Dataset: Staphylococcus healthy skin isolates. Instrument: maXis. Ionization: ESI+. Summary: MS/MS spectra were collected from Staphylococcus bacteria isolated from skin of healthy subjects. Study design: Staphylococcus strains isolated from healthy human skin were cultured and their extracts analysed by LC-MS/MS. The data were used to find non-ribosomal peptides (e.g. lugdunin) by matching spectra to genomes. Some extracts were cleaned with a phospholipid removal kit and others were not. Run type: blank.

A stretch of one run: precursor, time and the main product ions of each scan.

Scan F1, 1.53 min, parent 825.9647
228.908 155
240.919 166
243.892 105
245.127 172
265.889 119
265.904 111
267.111 128
291.036 139
291.893 128
333.967 103
339.898 178
469.921 142
471.921 169
581.942 103
602.957 111
648.971 172
693.909 105
695.941 100
822.033 103
822.931 153
823.033 314
825.971 999

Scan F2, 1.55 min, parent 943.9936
233.909 224
256.896 146
326.165 68
361.037 93
387.982 210
462.869 180
468.275 132
501.990 97
509.881 190
570.090 239
615.714 78
634.717 205
658.030 146
690.938 127
752.393 127
766.924 336
891.637 97
901.995 97
903.005 112
910.076 224
943.997 999

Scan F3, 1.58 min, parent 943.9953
219.111 59
239.103 112
283.131 152
349.990 99
415.066 158
428.110 104
511.906 104
528.975 115
542.700 80
589.697 37
640.922 88
675.569 75
729.061 120
778.759 144
825.879 152
885.003 93
902.015 75
902.065 83
910.193 56
921.898 110
941.471 96
943.983 999

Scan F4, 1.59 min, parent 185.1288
143.077 260
143.958 80
161.936 154
166.083 96
167.063 170
169.119 148
181.019 170
181.112 164
181.954 212
185.131 999

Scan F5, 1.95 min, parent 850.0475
161.024 43
212.929 38
245.894 50
254.976 43
265.026 39
271.964 40
299.928 106
320.931 88
359.948 46
447.974 47
523.954 43
563.946 56
583.984 45
655.973 40
675.939 44
675.987 180
693.988 47
807.878 78
808.003 999
809.002 176
809.996 65
850.042 485

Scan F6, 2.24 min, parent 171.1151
113.058 115
130.008 249
171.112 999

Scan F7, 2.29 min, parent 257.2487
89.059 307
93.068 409
120.965 543
130.065 252
197.100 393
197.127 999
215.095 456
215.166 448
219.209 189
229.110 464
231.015 425
253.063 181

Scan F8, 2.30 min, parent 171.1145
112.078 119
123.085 117
126.085 170
149.937 83
152.978 46
153.025 53
171.115 999

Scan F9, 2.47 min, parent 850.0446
183.946 46
234.971 38
245.939 38
271.936 34
298.916 46
319.927 38
340.941 42
359.942 104
431.944 39
543.945 50
563.982 55
655.969 36
675.967 84
676.975 45
694.009 53
695.992 34
807.852 72
808.003 999
808.988 85
809.029 118
810.013 81
850.053 474

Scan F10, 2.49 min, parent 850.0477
219.112 43
235.969 36
245.942 71
288.013 41
307.976 39
319.929 142
340.925 43
431.934 36
432.942 43
451.947 82
456.871 35
457.984 36
523.951 50
543.984 35
563.967 49
583.929 43
655.963 35
675.979 138
807.998 999
809.010 231
810.038 88
850.048 390

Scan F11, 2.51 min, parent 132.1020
86.086 999

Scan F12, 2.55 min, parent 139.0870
94.063 104
96.073 129
110.094 113
121.037 83
121.075 244
139.084 999

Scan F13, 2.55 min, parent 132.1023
86.098 132
88.011 135
132.104 999

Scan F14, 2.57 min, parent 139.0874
94.067 165
115.993 41
120.045 122
121.080 198
139.088 999

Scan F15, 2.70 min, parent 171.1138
98.101 184
148.026 184
162.015 249
171.112 999

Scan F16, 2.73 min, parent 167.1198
84.962 558
97.066 478
120.073 630
122.060 572
124.092 290
126.983 456
145.065 550
162.013 999
163.018 261

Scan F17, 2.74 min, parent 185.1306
102.048 211
134.049 77
136.949 179
163.111 257
179.979 211
185.134 999

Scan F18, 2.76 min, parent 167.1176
84.934 522
124.083 306
143.995 999
162.011 909

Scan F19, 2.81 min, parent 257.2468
100.079 185
144.109 138
187.170 472
197.131 999
198.128 212
208.043 142
211.140 216
227.143 157
250.945 98

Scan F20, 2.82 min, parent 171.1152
88.951 696
168.135 999

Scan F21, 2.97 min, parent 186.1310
112.111 181
145.106 316
163.115 999
168.102 127
186.129 216

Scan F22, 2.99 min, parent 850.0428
227.924 55
236.922 25
236.965 28
245.938 28
246.924 36
248.897 44
267.107 28
299.926 25
319.927 63
320.912 25
357.943 30
388.025 29
523.959 28
543.976 32
563.951 43
636.985 28
655.986 46
675.968 71
677.980 25
808.002 999
809.005 155
850.049 388

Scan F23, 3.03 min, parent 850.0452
171.973 36
236.956 48
245.941 62
276.967 36
369.730 57
379.033 33
425.929 39
445.816 31
458.782 30
460.985 58
521.954 32
543.963 50
563.967 66
655.983 40
656.969 33
675.982 98
676.986 36
807.873 57
807.999 999
808.998 150
810.023 103
850.050 468

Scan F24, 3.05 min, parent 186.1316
133.973 361
153.023 435
163.113 999
164.112 435
167.105 611
181.106 361
181.131 574

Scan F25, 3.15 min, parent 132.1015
86.097 479
132.104 999

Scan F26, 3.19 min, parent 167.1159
84.960 999
121.063 404
125.975 329
139.115 521
140.115 467
143.998 372
162.012 382

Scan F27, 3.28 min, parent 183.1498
97.051 80
97.967 88
101.081 108
131.977 102
137.100 88
143.093 58
156.138 460
157.140 74
159.941 91
159.972 129
162.103 79
183.151 999

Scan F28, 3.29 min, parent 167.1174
120.055 168
125.058 152
144.001 193
151.085 162
167.118 999

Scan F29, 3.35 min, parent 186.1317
89.038 236
95.090 298
112.954 86
113.022 45
134.003 188
140.112 184
163.113 681
164.114 351
165.114 241
169.104 192
170.075 147
175.081 216
181.124 999
186.133 689

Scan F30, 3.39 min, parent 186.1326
125.133 229
145.089 155
151.116 118
157.133 165
163.115 999
164.105 161
168.142 178
181.122 276
181.140 155
182.118 148
186.132 373

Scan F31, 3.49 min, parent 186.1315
85.070 259
127.093 181
133.979 200
141.118 126
145.104 191
163.117 724
181.131 213
186.133 999

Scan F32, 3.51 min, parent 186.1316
84.960 133
93.042 152
97.068 112
132.967 131
143.089 125
145.096 131
163.113 871
167.142 147
181.119 177
186.134 999

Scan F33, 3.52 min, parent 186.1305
117.066 78
120.053 112
121.065 130
158.131 94
163.113 999
164.106 98
165.121 94
165.910 68
167.109 78
179.975 114
181.082 28
181.126 90
186.133 711

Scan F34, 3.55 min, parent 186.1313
95.018 125
101.071 34
127.098 180
142.081 83
163.113 895
165.104 174
165.146 174
168.139 42
181.125 448
182.119 120
186.132 999

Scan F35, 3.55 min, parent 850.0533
214.965 52
227.918 49
227.934 49
236.962 54
287.976 45
304.920 43
309.981 44
319.946 60
320.909 41
337.944 43
451.958 41
471.947 51
543.951 68
563.970 150
655.969 47
675.965 105
696.001 43
807.682 40
807.851 59
807.998 999
809.000 130
850.046 398

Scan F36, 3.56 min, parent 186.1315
107.054 175
112.110 184
127.092 178
130.056 129
158.137 155
163.112 495
163.962 133
164.093 155
181.083 175
181.097 171
181.119 178
182.126 165
186.131 999

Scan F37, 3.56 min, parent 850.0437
175.986 55
246.916 72
291.934 40
299.927 43
340.940 42
359.944 38
451.949 67
452.941 41
470.938 46
474.946 39
520.976 43
543.981 49
583.977 41
656.001 41
676.004 65
805.464 40
807.898 73
808.000 999
808.547 40
809.004 145
840.786 38
850.051 436

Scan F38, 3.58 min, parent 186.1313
93.036 116
113.061 84
127.099 93
145.103 198
163.115 999
164.116 149
168.093 86
181.123 240
182.128 87
186.128 710

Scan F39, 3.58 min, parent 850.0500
118.001 61
246.936 49
277.958 69
299.928 55
339.945 100
359.929 62
359.940 61
451.953 83
460.982 54
473.075 50
543.961 82
553.010 49
635.964 60
655.981 63
675.961 139
675.995 118
807.818 65
807.857 63
808.000 999
808.988 177
810.007 51
850.053 301

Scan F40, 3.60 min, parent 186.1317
86.097 117
93.037 153
127.096 113
145.100 134
145.112 115
148.090 81
163.081 132
163.114 999
164.115 213
168.106 98
181.125 482
186.133 957

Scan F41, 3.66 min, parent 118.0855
118.032 38
118.086 999
118.122 227

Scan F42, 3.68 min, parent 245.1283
180.024 853
182.049 958
199.119 999
227.215 770

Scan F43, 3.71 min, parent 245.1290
121.092 190
206.058 141
211.124 262
227.099 193
245.130 999

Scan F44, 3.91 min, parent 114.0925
113.967 174
114.090 999

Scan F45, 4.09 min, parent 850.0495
175.987 44
212.068 44
229.882 50
248.912 57
254.971 41
282.975 41
299.922 64
303.115 47
319.919 103
350.994 40
381.044 42
431.939 41
451.958 45
563.965 64
663.715 41
675.948 41
675.990 113
807.753 41
807.829 40
808.005 999
808.998 89
810.000 70

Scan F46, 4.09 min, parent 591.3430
141.060 24
191.087 62
205.102 29
218.107 44
233.127 114
234.129 26
278.112 35
278.190 999
279.195 232

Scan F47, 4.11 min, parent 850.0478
175.984 53
227.924 54
245.937 86
336.866 71
359.947 56
432.936 87
477.906 60
543.982 76
544.938 56
559.964 62
564.985 60
584.966 58
633.077 54
635.962 74
641.144 70
655.986 144
675.992 306
807.903 64
807.993 999
809.014 188
810.005 79
850.045 386

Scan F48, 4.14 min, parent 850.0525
197.132 46
227.926 62
248.924 42
311.997 54
320.896 54
328.941 43
431.938 54
543.971 87
563.966 102
564.986 57
583.989 49
591.996 45
635.979 56
675.976 122
695.976 45
807.866 82
807.928 75
808.002 999
808.957 83
809.011 136
810.014 43
850.054 412

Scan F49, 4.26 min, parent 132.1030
86.094 269
132.106 999

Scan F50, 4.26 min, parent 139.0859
109.079 97
120.042 87
121.081 105
139.089 999

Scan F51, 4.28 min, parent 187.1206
91.029 152
162.006 134
163.113 363
169.067 95
171.099 170
173.084 155
181.128 134
187.123 999

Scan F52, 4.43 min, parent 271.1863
211.127 103
211.151 217
212.150 72
230.978 98
255.228 90
260.961 103
271.190 999

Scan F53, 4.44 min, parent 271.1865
123.080 52
211.144 120
253.216 65
254.259 67
258.875 83
271.185 999

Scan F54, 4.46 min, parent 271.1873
183.152 70
204.999 89
211.053 120
211.120 82
211.145 157
212.145 70
237.108 50
252.164 59
252.208 72
271.190 999

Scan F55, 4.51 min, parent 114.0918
90.949 69
96.012 67
114.090 999

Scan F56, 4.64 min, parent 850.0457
194.109 42
225.923 36
236.961 54
248.916 35
258.951 42
268.003 42
315.952 48
319.938 42
320.925 35
348.972 41
359.948 49
392.935 42
451.953 65
543.951 49
563.944 40
675.988 43
677.966 42
807.860 54
808.001 999
809.006 141
809.986 85
850.046 489

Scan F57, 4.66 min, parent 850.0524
227.930 94
236.978 59
248.876 36
269.929 29
304.770 35
325.857 48
347.983 30
353.000 37
389.005 44
451.957 47
492.949 31
543.942 74
563.966 31
652.149 35
655.953 49
675.977 129
678.375 35
807.726 35
807.999 999
809.003 238
811.021 42
850.045 385

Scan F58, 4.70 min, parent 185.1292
84.986 94
116.973 200
144.002 187
160.978 204
163.112 341
168.002 114
185.127 999

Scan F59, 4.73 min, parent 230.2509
115.078 81
143.990 52
171.098 56
181.077 34
181.099 133
183.108 77
201.109 76
212.234 71
230.249 999

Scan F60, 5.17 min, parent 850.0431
235.995 35
245.929 38
248.927 44
319.928 41
340.922 43
359.936 42
389.927 44
429.147 36
448.325 36
515.441 32
523.974 43
564.971 43
641.028 44
651.037 37
655.989 60
675.976 142
676.983 61
807.999 999
808.825 38
809.013 287
809.994 65
850.050 459

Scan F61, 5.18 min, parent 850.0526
226.995 34
248.918 42
262.901 38
299.915 48
317.943 59
319.943 120
339.030 37
346.780 33
431.942 37
437.186 52
451.966 76
471.914 45
523.967 50
563.949 54
638.028 48
655.981 55
675.982 170
807.891 108
808.000 999
809.004 187
810.015 39
850.057 322

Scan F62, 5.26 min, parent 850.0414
193.973 44
219.109 47
227.927 40
237.043 43
250.934 58
266.891 40
308.962 52
319.934 68
339.933 92
396.700 40
431.936 53
543.980 83
563.977 66
648.057 48
655.983 53
675.962 43
677.237 44
807.845 57
807.999 999
808.994 213
809.990 44
850.049 662

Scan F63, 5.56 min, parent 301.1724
107.071 999
283.143 740
284.223 832
